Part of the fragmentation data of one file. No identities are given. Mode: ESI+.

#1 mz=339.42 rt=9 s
strong (>30%): 303.18 321.14
medium (5-30%): 212.08 226.06 240.08 254.11 268.14 304.16 322.18
weak (<5%): 148.93 162.97 184.01 197.99 282.14

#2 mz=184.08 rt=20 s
strong (>30%): 85.83
medium (5-30%): 59.80 124.77 166.92

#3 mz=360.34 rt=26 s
strong (>30%): 213.84 342.05
medium (5-30%): 169.77 185.87 219.10 243.90 286.00 291.87 300.76 301.91 341.23 342.99 354.26 355.37

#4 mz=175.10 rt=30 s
strong (>30%): 59.77 115.85 156.93 157.90
medium (5-30%): 129.88

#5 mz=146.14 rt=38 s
strong (>30%): 71.83 128.91
medium (5-30%): 57.79 74.83 103.72 111.88
weak (<5%): 105.70

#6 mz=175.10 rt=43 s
strong (>30%): 59.76 115.86 156.92 157.91
medium (5-30%): 129.89 132.96 146.99
weak (<5%): 118.86

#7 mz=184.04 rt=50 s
strong (>30%): 85.83
medium (5-30%): 59.89 124.78 166.93
weak (<5%): 148.91

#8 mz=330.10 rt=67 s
strong (>30%): 200.87 312.01 313.01
medium (5-30%): 188.62 311.05

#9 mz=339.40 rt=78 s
strong (>30%): 303.20 321.15
medium (5-30%): 198.03 212.06 226.08 240.09 254.12 268.12 304.20 322.17
weak (<5%): 162.97 169.97 183.99 282.17

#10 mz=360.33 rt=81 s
strong (>30%): 341.22 342.05 342.97 354.27 355.29
medium (5-30%): 190.66 287.82 288.97 301.26 313.14 323.91 332.15 344.26 356.11

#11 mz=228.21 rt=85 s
strong (>30%): 168.78
medium (5-30%): 169.81 192.98 209.98 210.98
weak (<5%): 112.75 175.07

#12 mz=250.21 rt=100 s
strong (>30%): 96.86 135.95 202.95 220.96 221.98 222.96 232.02 233.00 240.91
medium (5-30%): 190.95 210.05 227.91 230.00 231.04

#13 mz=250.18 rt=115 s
strong (>30%): 135.92 220.98 232.05 233.00
medium (5-30%): 96.84 152.97 207.00 208.92 214.96 222.04 222.94 227.97 231.05 240.84

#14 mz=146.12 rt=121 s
strong (>30%): 71.82 103.72 105.70 128.90
medium (5-30%): 57.78 74.82 104.80 111.87 116.91 117.91 118.86 121.76
weak (<5%): 129.84 133.67

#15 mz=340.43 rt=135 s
strong (>30%): 304.19 322.17
medium (5-30%): 305.27 323.16
weak (<5%): 213.13 227.06 241.08 255.18 269.21 283.16 321.22

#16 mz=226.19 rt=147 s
strong (>30%): 206.89 207.93 208.95
medium (5-30%): 128.97 166.88 191.01 209.97
weak (<5%): 134.99 168.91 173.06 184.91 197.08 197.96 225.92

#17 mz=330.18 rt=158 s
strong (>30%): 200.85 311.95 312.94
weak (<5%): 183.91 311.06

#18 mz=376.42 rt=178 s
strong (>30%): 229.79 315.93 316.89 340.02 341.04 342.04 357.07 358.02
medium (5-30%): 185.85 228.01 301.00 301.88 317.96 359.04

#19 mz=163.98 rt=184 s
strong (>30%): 119.77 120.78
medium (5-30%): 59.90 80.81 94.91 102.91 104.79 106.84 121.85 122.80 134.99 140.80 144.83 145.90

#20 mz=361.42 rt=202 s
strong (>30%): 342.16 343.15 344.19 354.20 356.22
medium (5-30%): 246.29 268.29 300.94 302.97 303.98 324.18 352.04 355.19 357.26

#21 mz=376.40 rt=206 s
strong (>30%): 357.21 358.19 370.14 372.32
medium (5-30%): 250.09 262.03 276.19 278.08 295.86 316.83 318.09 340.03 359.14 371.26

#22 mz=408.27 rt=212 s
strong (>30%): 250.13 266.11 361.29 362.31 378.94 380.07 389.29 390.25
medium (5-30%): 221.09 236.10 249.11 267.15 278.10 391.19

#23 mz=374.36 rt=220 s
strong (>30%): 339.95 355.93
medium (5-30%): 195.93 212.98 222.97 227.82 244.95 264.97 276.93 296.00 298.90 321.92 340.94 357.03

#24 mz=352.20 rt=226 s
strong (>30%): 222.88 333.92 335.01
weak (<5%): 205.97

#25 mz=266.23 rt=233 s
strong (>30%): 247.99 249.04
medium (5-30%): 219.01 220.08 222.03 236.87 238.00 246.05 247.14 250.91 252.92 262.09 266.00
weak (<5%): 258.05

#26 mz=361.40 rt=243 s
strong (>30%): 343.02 344.09 354.25 356.23
medium (5-30%): 259.00 264.10 266.00 289.07 302.09 303.99 325.14 342.06 355.23 357.34

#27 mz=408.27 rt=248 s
strong (>30%): 349.19 361.30 379.01
medium (5-30%): 266.11 267.13 363.08 389.21 390.19 391.00

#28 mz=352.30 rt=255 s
strong (>30%): 222.95 334.11 335.11
medium (5-30%): 333.28

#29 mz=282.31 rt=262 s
strong (>30%): 264.03 265.01 266.00 266.98
medium (5-30%): 133.98 211.07 247.17 255.96 263.09
weak (<5%): 236.09 253.95

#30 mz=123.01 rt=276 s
strong (>30%): 81.77
medium (5-30%): 80.82 94.80 99.76 103.84
weak (<5%): 66.80 82.79

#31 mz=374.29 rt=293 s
strong (>30%): 339.94 355.97 370.16
medium (5-30%): 212.92 227.90 244.93 265.01 277.00 299.00 322.04 341.02 355.08 357.12 368.23

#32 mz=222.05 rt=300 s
strong (>30%): 162.75 209.85
medium (5-30%): 72.90 80.86 96.80 132.95 164.88 176.95 197.90 203.03 204.03 204.99 205.93 210.62

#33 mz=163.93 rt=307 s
strong (>30%): 80.81 104.80 106.83 120.85 134.89
medium (5-30%): 92.90 94.90 107.95 119.88 121.79 122.87 135.96 144.85 145.90

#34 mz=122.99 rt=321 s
strong (>30%): 80.81 81.75 94.80
medium (5-30%): 56.78 66.78 93.93 99.74 103.82
weak (<5%): 92.90 104.90

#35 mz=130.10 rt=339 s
strong (>30%): 69.80 83.79 111.87
medium (5-30%): 59.79 84.89 87.91 101.89 112.85
weak (<5%): 70.79 88.81

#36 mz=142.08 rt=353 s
strong (>30%): 101.76 113.81 124.83
medium (5-30%): 74.91 79.89 82.86 96.91 99.86 100.82 114.91 119.77 123.87
weak (<5%): 68.88 69.87

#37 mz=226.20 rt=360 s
strong (>30%): 191.08 207.94 208.99
medium (5-30%): 98.80 128.96 158.85 166.91 168.90 173.04 197.99 206.94 210.00
weak (<5%): 180.00 225.96

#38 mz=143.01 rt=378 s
strong (>30%): 101.76 119.77 124.84
medium (5-30%): 96.87 125.87
weak (<5%): 82.82 100.84

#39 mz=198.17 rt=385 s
strong (>30%): 162.95 180.97
medium (5-30%): 127.98 178.95 179.92
weak (<5%): 80.84 113.86 141.94 156.93 182.05

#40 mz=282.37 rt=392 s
strong (>30%): 264.08 265.05 266.00 267.00
medium (5-30%): 133.96 211.05 247.19 254.00

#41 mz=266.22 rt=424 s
strong (>30%): 238.01 247.13 248.09 249.06
medium (5-30%): 150.93 218.91 220.06 221.05 246.05 250.04 250.93 252.87 255.81 262.05

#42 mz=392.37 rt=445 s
strong (>30%): 236.06 250.14 264.19 294.27 331.93 332.90 333.88 373.31 374.14
medium (5-30%): 199.94 201.82 245.95 275.91 374.97

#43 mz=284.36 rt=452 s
strong (>30%): 266.03 266.99
medium (5-30%): 223.95 268.09
weak (<5%): 238.09

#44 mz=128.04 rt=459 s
strong (>30%): 110.82 111.86
medium (5-30%): 82.83 83.82 85.83 109.84
weak (<5%): 69.89 108.85

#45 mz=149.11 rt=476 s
strong (>30%): 80.68 119.78 129.83
medium (5-30%): 92.93 101.91 106.85 120.93 130.84

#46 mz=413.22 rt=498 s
strong (>30%): 301.02
medium (5-30%): 302.14 376.36 394.14 395.17 396.11

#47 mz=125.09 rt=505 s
strong (>30%): 80.89 82.81 83.77 84.70 96.83 98.85 106.83 107.79
medium (5-30%): 66.87 68.87 78.85 81.92 95.93 101.84

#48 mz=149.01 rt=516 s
strong (>30%): 80.77 92.84 106.85 120.86 129.83
medium (5-30%): 66.89 101.83 104.91 105.72 107.86 119.89 130.84
weak (<5%): 121.91 132.92

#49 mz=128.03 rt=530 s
strong (>30%): 110.82
medium (5-30%): 82.82 85.83 109.90
weak (<5%): 69.88 83.93 108.85 111.92

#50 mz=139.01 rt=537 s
strong (>30%): 80.74 97.75 120.86
medium (5-30%): 68.87 82.90 92.92 94.93 95.92 96.82 98.72 110.89
weak (<5%): 56.86 78.83 81.90

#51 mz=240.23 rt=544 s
strong (>30%): 205.03 223.04
medium (5-30%): 94.94 108.86 149.00 156.03 180.95 183.03 184.06 212.06 221.07 222.02 224.08
weak (<5%): 134.97

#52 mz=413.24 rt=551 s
strong (>30%): 301.00 353.92 354.90 394.03
medium (5-30%): 207.00 221.91 251.91 302.04 352.96 355.91 376.27 395.03 396.11
weak (<5%): 377.96

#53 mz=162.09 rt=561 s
strong (>30%): 59.80 102.81 143.78
medium (5-30%): 101.85 104.90 132.95
weak (<5%): 115.79 118.85 120.90

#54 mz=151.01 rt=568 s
strong (>30%): 109.78 127.74
medium (5-30%): 94.84 108.90 132.84
weak (<5%): 80.81 121.93

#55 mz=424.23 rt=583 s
strong (>30%): 377.31 394.70 405.21 406.17
medium (5-30%): 378.18 407.17
weak (<5%): 365.05

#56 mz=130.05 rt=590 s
strong (>30%): 83.79 88.89 111.84
medium (5-30%): 69.79 84.91 101.87 110.92 112.87
weak (<5%): 85.87 87.92 90.90 100.91

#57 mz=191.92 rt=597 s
strong (>30%): 134.91 149.75 172.92 173.85
medium (5-30%): 80.91 94.93 106.94 108.86 120.88 122.82 132.98 148.91 163.03 174.93

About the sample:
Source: Homo sapiens
MS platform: LTQ FT
Study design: Human A549 epithelial cells were incubated with bacteria (E. coli, P. aeruginosa, S. salivarius) or phage for 24 hours and analysed by nanoDESI-MS/MS. The design compares bacteria-exposed cells with untreated control cells across several m/z scan ranges.
Material: A549 epithelial cells
Method: nanoDESI scan range 120-600 m/z
Time: 24 hours
Treatment: phage
Data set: A549 Epithelial cell Bacteria Interaction NanoDESI-MS/MS
